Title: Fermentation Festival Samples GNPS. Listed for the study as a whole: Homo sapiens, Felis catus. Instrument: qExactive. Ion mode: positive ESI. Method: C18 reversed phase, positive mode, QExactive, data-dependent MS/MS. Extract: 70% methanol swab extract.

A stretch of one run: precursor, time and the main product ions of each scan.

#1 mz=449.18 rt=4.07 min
125.096 / 1; 149.060 / 1; 193.120 / 1; 229.068 / 4; 233.078 / 2; 327.141 / 4; 333.094 / 22; 431.240 / 1; 449.177 / 100

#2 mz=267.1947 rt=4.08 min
105.070 / 32; 107.086 / 62; 109.065 / 31; 109.101 / 39; 111.081 / 35; 119.085 / 43; 121.101 / 47; 123.080 / 51; 123.117 / 29; 125.096 / 33; 133.101 / 52; 135.080 / 22; 135.117 / 34; 137.096 / 49; 139.112 / 22; 147.116 / 38; 149.059 / 22; 151.111 / 38; 153.091 / 21; 161.132 / 22; 163.112 / 39; 203.179 / 27; 207.138 / 26; 231.172 / 27; 249.111 / 23; 249.148 / 42; 249.184 / 100; 267.194 / 68

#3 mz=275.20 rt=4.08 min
105.070 / 15; 107.086 / 7; 109.101 / 4; 117.070 / 5; 119.086 / 13; 121.101 / 6; 131.085 / 8; 133.101 / 22; 135.080 / 4; 145.101 / 8; 147.117 / 26; 149.096 / 7; 157.101 / 3; 159.116 / 12; 161.096 / 9; 161.132 / 5; 163.111 / 5; 169.101 / 3; 173.132 / 6; 177.127 / 6; 179.106 / 32; 183.117 / 3; 187.111 / 3; 191.142 / 4; 229.195 / 5; 239.178 / 4; 257.190 / 15; 275.200 / 100

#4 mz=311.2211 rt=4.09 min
107.086 / 25; 109.101 / 38; 111.081 / 14; 119.086 / 24; 121.101 / 22; 125.096 / 40; 131.086 / 16; 133.101 / 34; 135.117 / 17; 137.096 / 16; 139.112 / 31; 141.091 / 30; 145.101 / 17; 149.096 / 32; 151.112 / 31; 155.106 / 18; 159.117 / 25; 161.096 / 22; 163.111 / 45; 167.106 / 15; 177.127 / 39; 179.106 / 43; 195.138 / 24; 229.195 / 18; 247.205 / 17; 257.189 / 19; 275.200 / 74; 293.210 / 100

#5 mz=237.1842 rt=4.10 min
105.070 / 13; 107.086 / 23; 109.065 / 27; 109.101 / 18; 119.085 / 10; 121.101 / 14; 123.081 / 6; 123.117 / 13; 125.096 / 13; 127.075 / 6; 127.112 / 73; 131.086 / 6; 133.101 / 40; 135.080 / 6; 135.117 / 6; 139.112 / 7; 143.106 / 10; 145.101 / 23; 147.117 / 8; 149.023 / 9; 151.112 / 100; 155.106 / 20; 159.116 / 9; 184.093 / 7; 191.143 / 6; 201.164 / 7; 219.175 / 6; 237.184 / 10

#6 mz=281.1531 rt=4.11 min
107.049 / 54; 109.028 / 5; 117.070 / 21; 121.065 / 6; 123.044 / 19; 131.086 / 5; 133.065 / 66; 143.085 / 5; 145.065 / 7; 147.080 / 24; 161.095 / 4; 163.075 / 6; 171.116 / 9; 173.096 / 5; 183.081 / 5; 187.111 / 14; 197.060 / 12; 199.075 / 17; 211.075 / 100; 213.091 / 19; 225.091 / 33; 239.106 / 15; 258.078 / 5; 281.152 / 36

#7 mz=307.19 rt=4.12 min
107.086 / 20; 109.065 / 16; 109.101 / 17; 119.085 / 15; 121.065 / 29; 123.081 / 19; 125.096 / 21; 131.086 / 12; 133.101 / 14; 135.080 / 23; 137.096 / 22; 145.101 / 17; 149.096 / 19; 151.075 / 13; 151.111 / 12; 159.080 / 20; 163.075 / 16; 163.111 / 17; 165.091 / 13; 177.091 / 18; 179.107 / 14; 191.106 / 17; 205.122 / 12; 243.174 / 14; 261.185 / 24; 271.169 / 30; 289.179 / 88; 307.188 / 100

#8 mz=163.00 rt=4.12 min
105.034 / 41; 116.966 / 27; 139.982 / 100

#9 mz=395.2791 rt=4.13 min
105.070 / 12; 107.086 / 26; 109.065 / 12; 109.101 / 22; 119.086 / 14; 121.101 / 19; 123.080 / 19; 125.096 / 100; 127.112 / 47; 133.101 / 22; 135.081 / 14; 137.096 / 12; 141.091 / 11; 147.117 / 20; 149.096 / 20; 151.112 / 16; 155.106 / 33; 163.112 / 13; 165.127 / 26; 173.132 / 16; 183.138 / 11; 189.127 / 33; 191.143 / 21; 193.158 / 21; 207.138 / 19; 209.153 / 27; 221.153 / 24; 359.258 / 16

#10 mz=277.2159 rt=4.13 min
105.070 / 17; 107.086 / 46; 109.101 / 22; 119.086 / 15; 121.101 / 52; 123.117 / 8; 129.070 / 11; 131.085 / 10; 133.101 / 18; 135.117 / 71; 143.086 / 8; 145.065 / 10; 145.101 / 12; 147.117 / 18; 149.132 / 45; 151.111 / 9; 159.117 / 8; 161.132 / 12; 163.148 / 11; 171.116 / 10; 185.132 / 17; 195.117 / 38; 207.138 / 8; 213.127 / 42; 223.111 / 9; 241.195 / 8; 259.205 / 14; 277.215 / 100

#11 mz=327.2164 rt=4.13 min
105.070 / 17; 107.086 / 38; 109.101 / 38; 111.081 / 23; 119.086 / 27; 121.101 / 31; 123.081 / 29; 125.096 / 60; 133.101 / 27; 137.096 / 34; 139.112 / 18; 145.101 / 18; 147.117 / 22; 149.096 / 21; 151.075 / 18; 151.112 / 22; 153.091 / 19; 155.106 / 21; 163.111 / 20; 165.091 / 27; 179.106 / 18; 189.112 / 27; 193.122 / 38; 207.138 / 19; 245.189 / 32; 263.200 / 53; 273.184 / 39; 291.195 / 100

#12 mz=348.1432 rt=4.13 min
105.034 / 8; 121.028 / 19; 149.060 / 77; 155.107 / 4; 165.054 / 100; 173.117 / 6

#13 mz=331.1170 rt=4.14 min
105.034 / 12; 121.028 / 40; 149.060 / 78; 165.054 / 100

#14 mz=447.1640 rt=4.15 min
105.034 / 15; 149.023 / 35; 149.060 / 100; 193.086 / 7; 203.127 / 4; 241.143 / 5

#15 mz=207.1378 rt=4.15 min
105.070 / 31; 107.049 / 7; 107.086 / 18; 109.065 / 9; 119.049 / 11; 119.085 / 18; 121.065 / 9; 121.101 / 8; 123.080 / 12; 129.070 / 15; 133.101 / 14; 143.086 / 10; 145.101 / 16; 147.044 / 16; 147.080 / 8; 147.117 / 100; 149.096 / 15; 151.075 / 10; 161.096 / 14; 161.132 / 25; 164.047 / 15; 165.127 / 6; 171.117 / 54; 179.070 / 15; 189.127 / 34; 189.163 / 11; 192.041 / 7; 207.138 / 73

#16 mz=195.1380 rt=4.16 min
101.060 / 7; 105.070 / 18; 107.049 / 6; 107.086 / 57; 109.065 / 7; 109.101 / 11; 111.081 / 15; 113.060 / 6; 117.070 / 27; 119.086 / 10; 121.065 / 17; 121.101 / 36; 123.080 / 5; 123.117 / 9; 125.060 / 6; 131.085 / 37; 133.101 / 67; 135.080 / 15; 135.117 / 90; 149.096 / 11; 149.132 / 67; 151.111 / 19; 153.091 / 5; 159.117 / 55; 177.091 / 8; 177.127 / 44; 177.163 / 20; 195.138 / 100

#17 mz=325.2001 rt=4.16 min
107.049 / 35; 107.086 / 42; 109.065 / 28; 109.101 / 46; 111.044 / 30; 111.081 / 26; 119.086 / 33; 121.101 / 28; 123.081 / 57; 125.096 / 53; 133.101 / 34; 135.080 / 26; 135.117 / 37; 137.096 / 33; 145.101 / 29; 149.096 / 35; 151.111 / 29; 159.117 / 31; 163.112 / 28; 187.111 / 32; 191.107 / 32; 243.174 / 27; 261.184 / 45; 271.169 / 28; 279.195 / 27; 289.179 / 100; 307.189 / 56; 325.198 / 47

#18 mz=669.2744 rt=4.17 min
141.070 / 6; 143.085 / 7; 169.101 / 20; 183.117 / 6; 185.132 / 6; 209.132 / 7; 227.143 / 42; 287.164 / 5; 309.146 / 10; 369.163 / 22; 429.188 / 36; 489.208 / 66; 549.230 / 100; 609.250 / 88

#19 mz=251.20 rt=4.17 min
105.070 / 27; 107.086 / 59; 109.065 / 41; 109.101 / 100; 111.081 / 21; 119.085 / 43; 121.101 / 73; 123.081 / 31; 123.117 / 35; 125.096 / 29; 131.085 / 29; 133.101 / 56; 135.080 / 22; 135.117 / 50; 137.096 / 22; 145.101 / 30; 147.117 / 49; 149.133 / 29; 151.112 / 25; 159.116 / 30; 161.132 / 42; 173.132 / 27; 179.143 / 22; 205.159 / 26; 215.179 / 43; 233.154 / 34; 233.190 / 54; 251.201 / 85

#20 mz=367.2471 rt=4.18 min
105.070 / 15; 107.049 / 21; 107.086 / 27; 109.101 / 16; 117.070 / 7; 119.086 / 18; 121.101 / 12; 125.096 / 17; 131.085 / 12; 133.101 / 22; 135.080 / 10; 137.096 / 19; 145.101 / 13; 147.117 / 23; 149.096 / 43; 151.111 / 8; 159.116 / 12; 161.132 / 10; 163.111 / 21; 173.132 / 13; 175.111 / 16; 177.127 / 15; 187.111 / 7; 191.143 / 16; 229.195 / 11; 247.205 / 8; 257.190 / 13; 275.200 / 100

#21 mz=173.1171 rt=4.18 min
109.101 / 100; 119.086 / 7; 122.019 / 5; 132.004 / 5; 137.096 / 5; 150.014 / 12; 155.106 / 8; 173.117 / 11

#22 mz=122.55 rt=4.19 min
100.025 / 45; 116.966 / 100; 117.966 / 71

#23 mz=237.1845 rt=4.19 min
105.070 / 12; 107.086 / 23; 109.065 / 24; 109.101 / 18; 111.081 / 6; 119.086 / 9; 121.101 / 14; 123.080 / 7; 123.117 / 15; 125.096 / 10; 127.075 / 5; 127.112 / 68; 131.085 / 5; 133.101 / 41; 135.117 / 8; 139.112 / 7; 143.106 / 9; 145.101 / 25; 147.117 / 7; 149.096 / 5; 151.112 / 100; 155.106 / 21; 159.116 / 7; 177.128 / 6; 201.163 / 9; 219.138 / 4; 219.174 / 8; 237.185 / 9

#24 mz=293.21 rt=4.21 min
105.070 / 10; 107.086 / 18; 109.101 / 9; 119.086 / 13; 121.101 / 10; 123.081 / 4; 125.096 / 12; 131.085 / 6; 133.101 / 14; 135.080 / 6; 135.117 / 8; 137.096 / 7; 145.101 / 9; 147.117 / 18; 149.096 / 34; 151.112 / 17; 159.117 / 8; 161.133 / 4; 163.111 / 11; 177.127 / 9; 181.122 / 4; 189.112 / 5; 211.075 / 5; 229.195 / 6; 247.206 / 5; 257.189 / 13; 275.200 / 100; 293.210 / 32

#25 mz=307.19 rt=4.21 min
105.001 / 10; 105.070 / 10; 107.049 / 10; 107.086 / 15; 109.065 / 10; 119.086 / 11; 121.065 / 21; 121.101 / 10; 123.080 / 10; 125.096 / 12; 131.085 / 9; 133.101 / 12; 135.080 / 18; 137.096 / 12; 145.101 / 11; 149.096 / 11; 159.080 / 19; 163.075 / 20; 163.111 / 17; 173.096 / 12; 177.090 / 10; 191.106 / 25; 205.122 / 44; 243.175 / 12; 261.184 / 15; 271.169 / 23; 289.179 / 100; 307.188 / 61

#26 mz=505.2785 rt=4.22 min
105.070 / 27; 107.086 / 98; 109.065 / 69; 109.101 / 71; 119.086 / 28; 121.101 / 26; 123.080 / 57; 125.096 / 100; 127.075 / 24; 127.112 / 56; 133.101 / 70; 135.080 / 38; 137.096 / 30; 143.107 / 74; 145.101 / 26; 147.116 / 32; 149.096 / 88; 151.111 / 31; 155.106 / 34; 159.117 / 33; 163.112 / 71; 171.117 / 23; 175.112 / 55; 191.106 / 24; 205.122 / 25; 317.172 / 36; 389.193 / 35; 487.265 / 28

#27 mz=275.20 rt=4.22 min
105.070 / 16; 107.086 / 9; 109.101 / 10; 117.070 / 6; 119.086 / 14; 121.065 / 10; 121.101 / 6; 123.080 / 6; 131.085 / 9; 133.101 / 19; 135.080 / 6; 145.101 / 13; 147.116 / 24; 149.096 / 19; 157.101 / 5; 159.117 / 14; 161.096 / 6; 161.132 / 6; 163.111 / 10; 173.132 / 8; 177.128 / 10; 179.106 / 5; 183.117 / 6; 189.127 / 5; 229.194 / 6; 239.180 / 8; 257.189 / 22; 275.200 / 100

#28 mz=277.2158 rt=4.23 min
105.070 / 12; 107.086 / 33; 109.101 / 16; 117.070 / 5; 119.086 / 16; 121.101 / 29; 123.117 / 5; 131.086 / 7; 133.101 / 16; 135.117 / 41; 137.096 / 16; 145.101 / 8; 147.117 / 16; 149.132 / 27; 151.111 / 10; 159.117 / 11; 161.132 / 12; 163.112 / 7; 163.148 / 9; 171.117 / 6; 175.148 / 8; 177.127 / 14; 185.132 / 6; 207.138 / 6; 235.170 / 5; 241.194 / 8; 259.205 / 16; 277.216 / 100

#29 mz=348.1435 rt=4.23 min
105.034 / 10; 121.028 / 9; 149.060 / 97; 165.054 / 100

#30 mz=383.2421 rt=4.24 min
107.086 / 62; 109.101 / 85; 111.081 / 34; 119.085 / 47; 121.101 / 49; 123.080 / 42; 125.096 / 86; 133.101 / 49; 135.080 / 29; 135.117 / 28; 137.096 / 33; 139.112 / 26; 145.101 / 28; 147.116 / 34; 149.096 / 38; 151.111 / 35; 153.091 / 27; 155.107 / 27; 163.111 / 28; 189.112 / 28; 193.122 / 100; 195.101 / 29; 255.120 / 29; 263.200 / 27; 273.184 / 30; 291.194 / 98; 365.231 / 30; 383.244 / 95

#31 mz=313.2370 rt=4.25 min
105.034 / 26; 105.070 / 14; 107.086 / 49; 109.101 / 38; 111.081 / 13; 113.096 / 50; 119.086 / 20; 121.101 / 53; 123.117 / 16; 125.096 / 100; 133.101 / 22; 135.117 / 30; 137.096 / 16; 139.111 / 20; 147.117 / 23; 149.096 / 22; 149.132 / 14; 151.112 / 15; 153.091 / 15; 161.132 / 14; 165.127 / 16; 167.107 / 14; 171.101 / 14; 189.112 / 35; 259.205 / 15; 277.179 / 14; 277.215 / 51; 295.226 / 23

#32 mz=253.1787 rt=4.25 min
105.070 / 21; 107.086 / 95; 109.065 / 18; 109.101 / 42; 111.081 / 100; 111.117 / 13; 119.086 / 37; 121.101 / 28; 123.080 / 33; 123.117 / 18; 125.096 / 84; 127.075 / 13; 133.101 / 48; 135.117 / 17; 137.096 / 27; 147.117 / 28; 151.111 / 19; 161.132 / 24; 175.148 / 18; 207.137 / 14; 207.173 / 19; 211.169 / 15; 217.159 / 12; 217.195 / 24; 235.133 / 25; 235.169 / 43; 235.205 / 13; 253.176 / 21

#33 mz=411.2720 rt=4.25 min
105.070 / 17; 107.086 / 34; 109.065 / 18; 109.101 / 32; 111.081 / 18; 119.086 / 20; 121.101 / 27; 123.080 / 19; 125.096 / 40; 127.112 / 21; 133.101 / 16; 135.080 / 17; 137.096 / 18; 145.101 / 16; 147.117 / 19; 149.096 / 18; 151.112 / 19; 153.091 / 16; 155.106 / 18; 161.036 / 28; 163.111 / 30; 165.127 / 18; 205.122 / 37; 223.132 / 39; 277.215 / 15; 351.183 / 20; 375.253 / 16; 411.267 / 100

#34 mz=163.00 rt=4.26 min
105.034 / 33; 116.966 / 25; 139.982 / 100

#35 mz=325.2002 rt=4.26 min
107.086 / 26; 109.065 / 19; 109.101 / 26; 111.081 / 16; 119.086 / 21; 121.101 / 17; 123.080 / 27; 125.096 / 40; 133.101 / 19; 135.080 / 20; 137.096 / 85; 149.096 / 16; 151.112 / 18; 153.091 / 21; 155.106 / 16; 163.075 / 18; 163.111 / 18; 165.091 / 15; 191.107 / 26; 197.078 / 28; 205.122 / 51; 209.117 / 20; 223.132 / 18; 243.173 / 17; 261.184 / 32; 271.169 / 27; 289.179 / 100; 307.190 / 49

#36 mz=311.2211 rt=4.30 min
105.070 / 12; 107.086 / 27; 109.101 / 18; 119.086 / 15; 121.101 / 20; 123.080 / 10; 125.096 / 26; 131.085 / 14; 133.101 / 18; 135.080 / 10; 135.117 / 12; 145.101 / 14; 147.117 / 15; 149.096 / 34; 151.111 / 8; 159.117 / 12; 163.111 / 13; 177.127 / 10; 189.112 / 9; 195.138 / 8; 209.117 / 12; 219.053 / 15; 247.205 / 11; 257.189 / 11; 270.140 / 9; 275.200 / 100; 293.210 / 89; 311.218 / 11

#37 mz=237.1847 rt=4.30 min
105.070 / 18; 107.086 / 36; 109.065 / 32; 109.102 / 30; 119.086 / 8; 121.101 / 22; 123.081 / 11; 123.117 / 17; 125.096 / 13; 127.112 / 70; 133.101 / 42; 135.080 / 7; 135.117 / 13; 137.060 / 8; 143.107 / 9; 145.101 / 28; 147.117 / 12; 149.096 / 10; 151.112 / 100; 155.106 / 23; 159.117 / 13; 163.111 / 10; 177.127 / 7; 179.106 / 16; 201.164 / 12; 219.138 / 7; 219.175 / 11; 237.185 / 14

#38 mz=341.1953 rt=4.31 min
105.070 / 21; 107.049 / 34; 107.086 / 70; 109.065 / 24; 109.101 / 61; 111.081 / 30; 119.086 / 31; 121.102 / 42; 123.080 / 28; 123.117 / 22; 125.096 / 100; 133.101 / 29; 135.080 / 30; 135.117 / 22; 137.096 / 41; 139.075 / 21; 139.112 / 33; 149.059 / 24; 149.096 / 28; 151.112 / 23; 153.091 / 47; 161.095 / 35; 171.101 / 20; 185.026 / 39; 189.091 / 20; 189.112 / 29; 277.215 / 22; 341.193 / 44

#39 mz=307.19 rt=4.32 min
105.070 / 7; 107.049 / 10; 107.086 / 16; 109.065 / 8; 109.101 / 13; 111.081 / 8; 119.086 / 9; 121.065 / 10; 123.080 / 8; 125.096 / 16; 135.080 / 20; 137.096 / 8; 145.101 / 7; 153.091 / 9; 159.080 / 28; 161.096 / 8; 163.075 / 16; 177.091 / 10; 179.106 / 7; 191.106 / 68; 205.122 / 16; 207.101 / 14; 233.153 / 9; 243.174 / 14; 261.184 / 20; 271.169 / 26; 289.179 / 100; 307.188 / 32

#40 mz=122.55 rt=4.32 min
100.025 / 74; 105.070 / 77; 113.966 / 45; 116.967 / 100; 117.966 / 61

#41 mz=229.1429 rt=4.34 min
109.101 / 100; 111.080 / 5; 119.086 / 9; 137.096 / 6; 155.106 / 14; 173.117 / 27; 229.143 / 38

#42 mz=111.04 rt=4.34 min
100.966 / 91; 101.112 / 96; 103.097 / 100

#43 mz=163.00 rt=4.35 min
105.034 / 55; 116.966 / 28; 139.982 / 100

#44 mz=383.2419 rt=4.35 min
107.086 / 23; 109.101 / 28; 119.086 / 22; 121.101 / 19; 123.081 / 33; 125.096 / 31; 129.055 / 28; 133.101 / 18; 137.096 / 18; 139.112 / 15; 143.070 / 36; 145.101 / 17; 147.117 / 22; 149.096 / 18; 151.112 / 27; 157.086 / 14; 161.096 / 15; 163.112 / 18; 189.127 / 16; 193.122 / 33; 207.137 / 22; 223.132 / 26; 235.133 / 29; 291.195 / 53; 309.170 / 63; 347.222 / 16; 365.231 / 20; 383.243 / 100

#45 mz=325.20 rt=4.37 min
105.070 / 42; 107.049 / 52; 107.086 / 73; 109.065 / 45; 109.101 / 65; 119.086 / 92; 121.101 / 64; 123.081 / 53; 125.096 / 87; 131.086 / 46; 133.101 / 54; 135.080 / 51; 137.096 / 56; 145.101 / 64; 147.080 / 62; 149.096 / 51; 153.091 / 41; 161.096 / 50; 163.112 / 43; 175.111 / 41; 191.106 / 66; 209.117 / 80; 233.153 / 96; 261.184 / 75; 273.184 / 45; 279.195 / 44; 289.179 / 98; 307.190 / 100

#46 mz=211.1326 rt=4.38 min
105.034 / 55; 105.070 / 37; 107.086 / 32; 109.065 / 31; 109.101 / 47; 111.081 / 18; 119.086 / 44; 121.101 / 16; 123.081 / 15; 123.117 / 20; 129.070 / 15; 131.085 / 22; 133.101 / 55; 135.080 / 24; 135.117 / 15; 137.096 / 16; 147.117 / 48; 149.060 / 100; 151.111 / 22; 153.091 / 21; 157.101 / 32; 165.127 / 19; 175.112 / 47; 175.148 / 30; 193.086 / 15; 193.122 / 70; 193.159 / 14; 211.132 / 37

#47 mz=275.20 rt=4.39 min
105.070 / 22; 107.049 / 15; 107.086 / 16; 109.101 / 10; 117.070 / 6; 119.086 / 21; 121.101 / 9; 125.096 / 5; 131.085 / 10; 133.101 / 26; 135.080 / 5; 135.117 / 4; 145.101 / 13; 147.117 / 23; 149.096 / 25; 159.117 / 12; 161.132 / 10; 163.112 / 7; 173.132 / 9; 175.111 / 5; 177.127 / 5; 187.112 / 6; 191.143 / 5; 197.132 / 4; 229.195 / 7; 239.178 / 4; 257.189 / 14; 275.200 / 100

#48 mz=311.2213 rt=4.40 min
105.070 / 14; 107.086 / 35; 109.101 / 41; 119.086 / 20; 121.101 / 30; 125.096 / 54; 127.112 / 16; 131.085 / 17; 133.101 / 21; 135.080 / 15; 137.096 / 18; 139.112 / 24; 145.101 / 14; 147.117 / 19; 149.096 / 23; 151.112 / 16; 153.091 / 14; 155.106 / 26; 163.112 / 31; 165.127 / 15; 177.127 / 16; 189.112 / 16; 191.143 / 16; 195.138 / 14; 209.117 / 17; 257.190 / 16; 275.200 / 100; 293.210 / 71

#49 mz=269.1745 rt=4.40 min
105.070 / 14; 107.086 / 87; 109.065 / 12; 109.101 / 39; 111.081 / 27; 117.070 / 26; 119.086 / 13; 121.065 / 11; 121.101 / 65; 123.117 / 22; 125.096 / 42; 127.112 / 19; 131.085 / 29; 133.101 / 37; 135.080 / 18; 135.117 / 47; 141.091 / 11; 149.132 / 100; 153.091 / 15; 159.117 / 75; 161.132 / 14; 165.127 / 12; 177.127 / 31; 195.138 / 19; 223.169 / 13; 233.190 / 16; 251.201 / 23; 269.174 / 50

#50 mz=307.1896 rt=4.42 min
105.070 / 16; 107.050 / 14; 107.086 / 24; 109.102 / 21; 119.085 / 15; 121.065 / 18; 123.080 / 19; 125.096 / 24; 133.101 / 13; 135.021 / 15; 135.080 / 31; 137.096 / 14; 145.101 / 17; 149.096 / 23; 151.111 / 14; 153.091 / 14; 159.080 / 31; 163.075 / 28; 163.111 / 17; 173.095 / 13; 177.091 / 30; 191.106 / 20; 233.152 / 14; 243.174 / 36; 261.185 / 28; 271.169 / 34; 289.179 / 100; 307.188 / 97

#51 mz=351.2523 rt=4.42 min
105.070 / 71; 107.086 / 100; 109.101 / 92; 119.086 / 74; 121.101 / 62; 123.117 / 27; 125.096 / 39; 131.086 / 27; 133.101 / 78; 135.117 / 62; 147.117 / 64; 149.132 / 37; 151.111 / 46; 161.132 / 85; 163.112 / 26; 163.148 / 25; 165.127 / 23; 171.117 / 32; 175.148 / 45; 179.143 / 25; 185.132 / 32; 195.099 / 62; 231.211 / 31; 241.194 / 36; 259.205 / 72; 277.216 / 82; 333.205 / 22; 351.251 / 46
